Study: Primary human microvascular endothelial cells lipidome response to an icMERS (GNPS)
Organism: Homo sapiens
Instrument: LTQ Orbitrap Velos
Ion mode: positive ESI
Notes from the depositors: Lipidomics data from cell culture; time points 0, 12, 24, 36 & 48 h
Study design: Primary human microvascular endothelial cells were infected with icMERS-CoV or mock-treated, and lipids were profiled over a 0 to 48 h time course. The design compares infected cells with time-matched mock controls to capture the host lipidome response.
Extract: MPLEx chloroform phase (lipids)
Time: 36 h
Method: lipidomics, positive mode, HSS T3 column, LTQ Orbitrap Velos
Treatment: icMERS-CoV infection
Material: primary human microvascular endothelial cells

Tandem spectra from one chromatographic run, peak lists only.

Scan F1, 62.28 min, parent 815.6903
797.8163:220 630.7360:48 186.0835:55 185.1138:145 184.0762:999

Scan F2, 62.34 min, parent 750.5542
732.7297:131 687.6896:117 626.6998:113 609.6727:132 603.6806:90 451.4346:109 390.3076:213 364.2918:150 185.0976:197 184.0834:999

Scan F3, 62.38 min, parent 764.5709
747.7223:139 746.9190:54 729.6959:103 579.5852:400 575.5496:438 493.4858:94 491.3836:999 467.3936:664 465.4539:91 184.0714:237

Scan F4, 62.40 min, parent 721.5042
704.6191:406 703.7407:363 702.7394:137 686.7468:140 676.7354:114 580.5727:331 366.3366:123 365.3161:291 336.0142:147 184.0914:999

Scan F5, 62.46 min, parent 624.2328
369.1206:110 299.0606:199 295.1019:355 281.0501:289 239.0941:275 225.0421:536 221.0835:999 207.0317:236 149.0443:323 147.0651:127

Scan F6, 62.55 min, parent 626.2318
370.3302:225 295.1021:272 283.2621:384 239.0941:292 225.0422:529 223.0799:400 222.0840:253 221.0836:999 207.0317:229 149.0443:424

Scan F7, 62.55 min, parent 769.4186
713.5534:35 395.3867:304 266.2733:36 265.2708:98 264.2674:116 185.0760:115 184.0726:999 123.1156:39 109.1003:45 95.0850:50

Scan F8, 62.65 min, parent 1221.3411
1186.4630:999 1185.4476:610 1145.9875:108 1007.7648:98 948.3586:122 608.9641:113 504.2001:99 503.1707:129 341.0440:178 281.2687:104

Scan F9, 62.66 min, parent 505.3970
487.5598:999 379.3971:82 283.1342:62 253.2345:55 235.1660:76 193.2182:124 191.1960:57 151.1487:106 123.1348:86 109.0792:116

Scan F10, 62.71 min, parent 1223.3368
1206.0188:627 1204.9509:425 1188.3926:999 1135.3718:358 1046.3030:221 940.6263:226 838.8547:260 431.2344:216 356.2167:251 355.2096:324

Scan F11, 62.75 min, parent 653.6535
653.6553:999 636.6790:159 635.6403:410 597.5264:709 427.4459:52 341.3953:72 312.3119:78 311.2978:102 298.3164:70 297.2681:123

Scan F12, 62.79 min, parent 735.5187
322.0132:80 255.1192:23 185.0762:119 184.0726:999 124.9994:28 111.1161:22 109.1004:34 97.1007:30 95.0847:44

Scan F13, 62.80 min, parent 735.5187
718.2767:999 717.0060:96 677.5188:29 675.6395:30 603.7222:22 380.0122:29 379.3387:926 321.9927:745 185.1400:50 184.0160:525

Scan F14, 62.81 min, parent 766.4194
687.1329:48 340.3195:158 308.2291:47 295.3176:480 294.3147:510 264.2679:108 236.2375:55 233.8971:47 184.0727:999 139.0010:50

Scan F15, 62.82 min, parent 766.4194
749.7546:797 748.7328:999 747.7871:428 723.6971:672 641.8279:404 625.6464:681 586.6701:459 581.7207:394 295.3499:849 184.1617:726

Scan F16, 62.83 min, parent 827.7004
810.6779:263 785.5048:29 687.7092:69 643.6882:32 184.9915:125 184.0191:999

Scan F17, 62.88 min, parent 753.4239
736.6378:540 735.7000:999 734.7291:363 697.7528:473 696.7464:737 612.7938:431 480.5678:262 453.4997:273 393.3670:600 392.3126:767

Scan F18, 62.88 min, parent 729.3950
712.4954:757 711.7603:576 710.7416:146 355.4261:140 353.3397:999 352.3359:568 351.2975:281 342.9786:142 342.0139:198 335.4130:176

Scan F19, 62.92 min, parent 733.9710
185.0762:133 184.0728:999

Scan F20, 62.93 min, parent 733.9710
716.7328:81 715.6842:240 697.7101:51 687.7597:45 675.7211:57 673.7020:54 645.6336:53 592.7197:141 185.0342:59 184.0750:999

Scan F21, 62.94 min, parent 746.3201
728.7323:116 727.7570:248 605.6632:999 604.7841:48 379.3586:54 378.3041:45 365.2856:47 364.2700:50 304.0336:44 184.0580:969

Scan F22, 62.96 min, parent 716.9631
699.7606:769 698.8157:999 681.7714:134 680.8038:114 661.6514:372 657.9017:174 656.8638:109 628.6841:117 378.3757:120 184.1152:155

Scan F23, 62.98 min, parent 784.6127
643.5999:620 394.2972:76 393.3254:649 392.3224:960 391.3191:484 360.3253:37 295.3174:33 294.3139:28 184.0726:999 95.0849:36

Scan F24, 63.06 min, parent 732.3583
714.8314:177 713.8192:132 676.6208:49 675.5599:61 184.0710:999

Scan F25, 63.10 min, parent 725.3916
708.2704:621 706.7006:49 351.3342:999 339.9772:200 333.3475:246

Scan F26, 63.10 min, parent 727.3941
710.4324:999 709.7891:233 552.2565:57 352.4250:364 351.3474:721 341.9974:134 341.1364:113 340.0974:107 335.3649:202 333.3436:169

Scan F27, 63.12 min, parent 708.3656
663.4495:382 607.3879:885 551.3265:714 495.2618:253 494.4944:70 370.7054:64 351.2916:84 339.3229:190 185.0757:235 184.0725:999

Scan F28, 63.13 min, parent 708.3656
691.6709:156 690.6854:272 689.7740:117 673.6906:73 663.4661:999 652.5833:68 607.5566:52 351.3091:116 339.3683:82 184.1744:76

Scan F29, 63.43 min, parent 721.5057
704.6785:406 703.7073:894 702.7372:243 686.7701:314 665.5700:171 661.7327:210 660.7136:237 580.4979:181 185.0269:223 184.0369:999

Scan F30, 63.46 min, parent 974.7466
957.8279:84 956.7873:999 938.8273:87 937.0328:65 914.8305:130 650.6769:112 632.7440:470 614.7071:65 309.3182:198 297.2946:88

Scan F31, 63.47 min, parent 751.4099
734.4374:999 733.7982:156 695.6275:82 636.3418:59 608.2649:59 594.2181:60 377.3479:84 373.0364:90 371.0396:100 339.9832:153

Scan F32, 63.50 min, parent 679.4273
623.4008:185 619.6480:190 511.2411:999 384.7565:129 309.2780:213 294.2812:189 281.2655:223 280.2617:591 263.2400:158 259.1310:136

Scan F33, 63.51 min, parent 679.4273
662.6834:32 661.6862:159 660.8126:45 624.0396:38 623.3678:999 621.9506:20 567.3072:264

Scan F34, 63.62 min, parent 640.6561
640.6573:999 622.6555:118 552.5692:83 538.5535:82 524.5378:66 496.5071:56 482.4911:62 468.4757:80 454.4599:87 296.3302:153

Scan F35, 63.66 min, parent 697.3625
680.4568:485 679.6905:223 678.8167:106 641.5014:87 339.8831:76 323.2846:221 312.2699:201 311.2976:999 310.3322:316 309.2639:407

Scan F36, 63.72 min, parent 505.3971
488.5916:185 487.4860:999 469.5579:135 449.3871:118 379.4205:86 365.4239:61 253.1375:76 193.2361:110 151.1413:160 137.1746:69

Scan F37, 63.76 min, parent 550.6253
532.6027:999

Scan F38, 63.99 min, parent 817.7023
799.7403:314 632.5904:27 186.0431:88 185.0290:269 184.0210:999

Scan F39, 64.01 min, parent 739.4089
722.2542:602 720.8388:61 683.5807:44 615.7540:33 614.6977:34 606.6982:54 365.3540:999 347.3587:324 339.9773:227 337.3224:61

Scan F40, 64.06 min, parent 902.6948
885.8404:107 884.8978:180 843.7100:151 842.7176:169 841.7594:51 719.7412:50 717.7447:142 592.4788:81 309.2505:127 183.9967:999

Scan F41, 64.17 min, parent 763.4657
746.4432:354 745.3945:79 407.4086:999 389.4458:379 322.0081:200 184.0525:66

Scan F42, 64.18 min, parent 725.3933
708.2148:826 706.8776:189 669.6408:127 667.8124:20 538.6401:27 351.3920:999 340.0217:246 333.3708:273

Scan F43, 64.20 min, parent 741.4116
724.5046:999 723.8162:979 705.6755:216 624.8933:241 552.6732:185 468.4628:658 467.5303:545 439.5321:267 349.3799:274 339.9898:227

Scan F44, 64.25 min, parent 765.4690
748.4592:701 747.7749:350 409.3999:820 408.4525:588 407.4039:999 391.3741:309 390.4250:227 389.3719:426 323.9907:202 321.9874:271

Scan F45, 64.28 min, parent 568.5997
551.6304:130 550.6783:364 522.7067:102 312.3672:107 301.3774:166 300.3728:200 296.3702:307 269.3051:143 268.3253:999 267.3288:931

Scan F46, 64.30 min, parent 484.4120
484.4124:999 465.5210:6 232.1687:134

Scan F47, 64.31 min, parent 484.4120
467.5180:127 466.5595:165 233.1608:189 232.1703:999

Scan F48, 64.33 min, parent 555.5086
538.6236:134 537.5583:149 520.6943:46 499.3666:69 243.2308:64 219.1286:59 202.0818:77 201.1307:999 173.1382:262 145.1135:65

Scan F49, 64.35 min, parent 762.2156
361.0243:96 343.0144:133 301.0579:119 299.0609:93 283.0475:202 282.0506:108 281.0501:159 221.0834:118 184.0728:999 149.0443:245

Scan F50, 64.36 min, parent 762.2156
620.7053:657 507.1412:999 506.1703:598 505.1500:896 433.1125:335 431.1230:453 283.0720:829 282.0718:423 281.0551:583 184.0659:487

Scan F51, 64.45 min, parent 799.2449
782.5227:91 781.7269:763 780.8226:351 763.7351:106 741.7018:132 740.6076:409 739.5850:999 658.6118:382 657.6339:474 184.0261:547

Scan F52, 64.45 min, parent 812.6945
607.5623:46 605.5477:48 511.3975:65 421.3566:68 420.3535:88 419.3505:48 264.2677:110 227.1266:80 207.9973:184 184.0726:999

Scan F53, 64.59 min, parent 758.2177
415.0353:586 359.0273:468 355.0689:438 341.0165:682 299.0607:600 281.0502:999 225.0423:260 221.0836:461 149.0444:517 147.0651:206

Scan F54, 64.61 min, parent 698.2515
369.1202:136 299.0607:250 295.1020:330 281.0501:389 239.0941:295 225.0422:584 221.0836:999 207.0317:241 149.0443:426 147.0651:166

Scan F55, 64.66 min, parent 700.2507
299.0608:225 295.1020:239 281.0501:347 239.0939:261 225.0423:599 223.0799:322 222.0844:276 221.0836:999 207.0316:236 149.0443:510

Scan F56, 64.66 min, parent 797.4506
423.4177:238 282.2773:31 266.2739:80 265.2707:274 264.2673:326 253.2715:30 185.0760:41 184.0726:999 109.1006:39 95.0849:29

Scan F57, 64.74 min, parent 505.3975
488.4486:76 487.4672:999 469.5597:89 458.4333:73 421.4319:64 351.3864:81 299.2604:98 283.3144:520 193.1859:113 109.0620:100

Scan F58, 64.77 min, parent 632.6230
632.6276:59 614.6134:56 613.6084:87 283.2813:255 282.2782:237 266.2740:224 265.2708:999 264.2676:938 253.2713:117 252.2678:128

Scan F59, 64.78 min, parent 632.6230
614.6132:354 613.7143:999 602.6639:58 601.6904:135 409.4421:23 367.4376:26 283.3002:42 282.2993:47 266.2634:58 265.2909:378

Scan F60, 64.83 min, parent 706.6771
706.6751:87 580.3608:399 579.3575:131 454.2212:250 453.2170:180 407.3134:63 328.0806:70 327.0763:111 264.2676:80 184.0726:999

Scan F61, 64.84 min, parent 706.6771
689.7150:314 688.7791:305 671.8007:105 648.7634:358 630.8255:160 601.6155:143 580.4176:999 579.4049:293 407.4139:95 184.1103:133

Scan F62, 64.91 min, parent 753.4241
736.4670:337 735.8514:145 734.9531:47 697.5825:233 641.4725:25 379.3633:999 361.3657:341 339.9775:202

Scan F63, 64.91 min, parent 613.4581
613.4602:262 557.3967:805 539.3864:146 501.3344:999 500.3270:245 496.5439:126 445.2721:855 389.2096:104 265.2709:282 264.2676:936

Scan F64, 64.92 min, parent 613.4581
558.1217:26 557.4543:999 556.8220:62 550.6478:27 539.4048:31 501.3914:278 500.5886:27 445.2863:37 265.3158:67 264.3048:308

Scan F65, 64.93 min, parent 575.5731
575.5655:504 155.1060:440 151.1474:640 137.1319:759 137.0956:390 123.1163:906 113.0590:942 109.1006:999 97.1004:401 95.0848:663

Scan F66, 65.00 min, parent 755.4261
738.5170:918 737.7086:239 736.9462:62 454.5230:27 381.4208:882 379.3914:999 361.3679:239 342.0650:222 341.0946:146 340.1149:170

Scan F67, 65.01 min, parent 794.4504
577.5170:81 521.4197:73 495.4024:81 467.3702:70 368.3501:104 313.1970:115 264.2675:260 255.1575:60 184.0725:999 123.1159:46

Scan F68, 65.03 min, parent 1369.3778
1335.6207:275 1334.9746:999 1333.8961:281 504.1755:249 444.9532:201 431.1863:293 430.2690:238 429.2570:366 355.0793:482 281.1112:168

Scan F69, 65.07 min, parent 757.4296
740.2388:999 739.0282:128 697.6584:35 684.0723:27 381.4271:639 380.4200:453 379.4065:185 343.1655:73 342.0744:143 340.1503:26

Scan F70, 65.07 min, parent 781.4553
764.5184:91 763.7216:180 762.7314:58 746.7602:81 656.6567:43 640.6226:999 639.6357:275 393.3531:57 392.3032:83 390.3116:48

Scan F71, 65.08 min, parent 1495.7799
1478.1207:999 1477.3450:254 1465.6759:437 1326.9481:189 1105.7305:191 1037.1233:206 959.9418:215 890.1627:402 871.6318:275 859.9438:310

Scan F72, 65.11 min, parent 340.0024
340.0033:999 276.0416:219 263.0099:14 218.9843:33 216.9882:12 196.9824:53 130.9909:136 124.0220:13 121.0186:15 104.0158:16

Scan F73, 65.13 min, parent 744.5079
671.0543:40 616.5585:41 603.5309:183 572.9299:44 492.6688:40 306.7026:42 277.0472:40 184.0724:999 124.9157:41 109.1012:41

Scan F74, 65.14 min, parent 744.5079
727.8129:124 726.8207:999 725.8938:218 708.8344:148 688.8416:52 686.7989:99 684.8314:107 603.6283:819 551.6671:58 184.0611:175

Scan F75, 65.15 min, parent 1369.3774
1352.7710:180 1334.2703:999 1332.4828:381 952.3044:122 897.7462:123 794.5122:160 503.2752:121 429.0859:297 355.1534:302 341.0637:131

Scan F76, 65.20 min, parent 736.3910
631.1399:45 459.8046:40 297.2019:49 255.1545:90 213.1096:42 207.2256:42 186.0767:68 185.0760:247 184.0726:999 139.0730:56

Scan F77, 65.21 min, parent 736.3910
719.6559:771 718.7551:999 717.7531:409 701.7130:869 700.8150:150 680.7870:124 676.6874:107 551.5437:261 255.2362:148 184.0431:501

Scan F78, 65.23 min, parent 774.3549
756.7722:221 755.7674:345 738.8304:43 713.7184:71 633.6840:999 632.8959:106 589.6818:42 393.3371:54 390.3293:57 184.0606:466

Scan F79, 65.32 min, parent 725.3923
708.4657:363 707.8196:534 706.9947:172 669.5462:999 539.4745:65 459.2645:56 351.3256:819 339.7670:255 333.3297:225 311.3042:109

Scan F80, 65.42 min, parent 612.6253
595.5706:115 594.4725:238 559.5735:51 547.5299:67 505.4691:61 368.3389:64 357.0828:77 356.2188:51 264.2429:81 262.2481:999

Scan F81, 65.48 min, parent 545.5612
528.6158:99 527.6013:999 489.5699:38 487.5730:111 233.1840:62 191.1833:159 167.1089:157 149.1776:56 135.1442:41 123.1433:53

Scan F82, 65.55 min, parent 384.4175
384.4160:520 340.3924:30 338.3766:746 328.0795:42 272.2939:999 256.2987:311 255.2914:33 254.2832:666 240.2669:22 100.1112:20

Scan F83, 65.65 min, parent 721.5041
594.3718:25 217.1221:21 185.0763:100 184.0726:999 123.1165:23 109.1010:24 95.0846:21

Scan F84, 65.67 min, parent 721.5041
704.8137:645 703.7980:999 702.9238:517 686.8883:291 663.9021:249 595.6068:222 594.5330:288 580.4981:227 566.7033:160 184.0732:661

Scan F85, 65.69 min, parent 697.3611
680.3504:730 679.6638:887 678.7036:475 641.4907:631 640.4911:165 356.3878:999 339.8926:226 323.2925:955 311.2791:588 305.2862:161

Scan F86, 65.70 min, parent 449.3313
337.3971:105 309.3711:661 308.2892:154 291.1661:999 290.2301:767 289.2265:357 281.2844:76 263.3008:80 141.1489:781 123.0990:86

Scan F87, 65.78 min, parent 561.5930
544.6533:46 543.5758:999 525.5778:86 519.6019:49 503.5091:54 477.4837:70 435.4296:48 165.1811:58 151.1523:56 123.1269:50

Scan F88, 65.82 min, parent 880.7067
863.8221:123 863.0757:161 861.8986:31 821.8273:72 820.8273:36 739.7714:193 592.5588:48 511.6056:132 510.6172:232 184.0350:999

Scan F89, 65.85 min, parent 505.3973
496.8627:40 487.5537:999 469.6539:57 459.5487:43 417.4861:53 309.2831:42 281.2888:44 179.1199:81 151.1299:138 109.1303:84

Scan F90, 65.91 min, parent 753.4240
736.4410:327 735.8120:129 735.0285:49 697.5853:35 696.9342:26 380.0227:27 379.3801:999 378.3058:34 361.3488:324 339.9845:273

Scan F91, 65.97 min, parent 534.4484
517.5081:303 516.5771:997 515.9073:152 499.4218:73 498.4056:121 478.5692:101 464.5413:92 450.4583:103 310.3596:74 284.2820:999

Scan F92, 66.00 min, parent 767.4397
750.5347:244 749.9144:203 748.6293:33 711.5655:58 393.4009:999 365.4369:35 340.0061:186

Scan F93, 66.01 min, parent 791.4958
775.4743:344 774.5822:187 651.6290:83 607.6243:334 606.7070:80 436.4688:999 435.4711:478 418.4319:490 417.4502:201 321.9821:247

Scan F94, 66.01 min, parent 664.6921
664.6931:553 608.3922:250 552.3300:741 551.3265:159 496.2672:999 495.2638:423 440.2045:145 439.2024:90 337.3090:635 309.2775:769

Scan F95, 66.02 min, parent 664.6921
664.6834:683 647.6083:151 646.6502:292 629.6730:66 609.1022:40 608.4010:999 607.3349:121 552.3329:127 337.3151:156 309.2517:151

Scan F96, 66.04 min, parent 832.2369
355.0689:525 341.0166:299 299.0608:418 285.0086:430 281.0503:636 266.9981:268 225.0423:260 221.0837:580 184.0728:999 149.0444:473

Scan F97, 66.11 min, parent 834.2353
357.0660:696 356.0690:484 355.0685:999 341.0157:305 299.0605:434 285.0084:282 281.0499:676 225.0421:281 221.0833:787 149.0441:532

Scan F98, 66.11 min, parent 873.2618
754.6837:22 665.5531:21 476.0306:20 338.0067:22 309.2760:22 248.9354:20 186.0761:53 185.0759:136 184.0726:999 124.9988:30

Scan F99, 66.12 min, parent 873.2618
855.8584:603 854.8708:999 837.9498:174 815.7986:168 814.8447:299 813.7334:601 812.8305:229 688.6486:680 687.7326:752 184.0625:408

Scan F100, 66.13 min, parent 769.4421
752.5245:590 751.7538:999 750.8193:281 713.6801:212 711.8118:235 628.6466:243 496.5244:256 468.4053:180 394.4086:397 393.4273:682
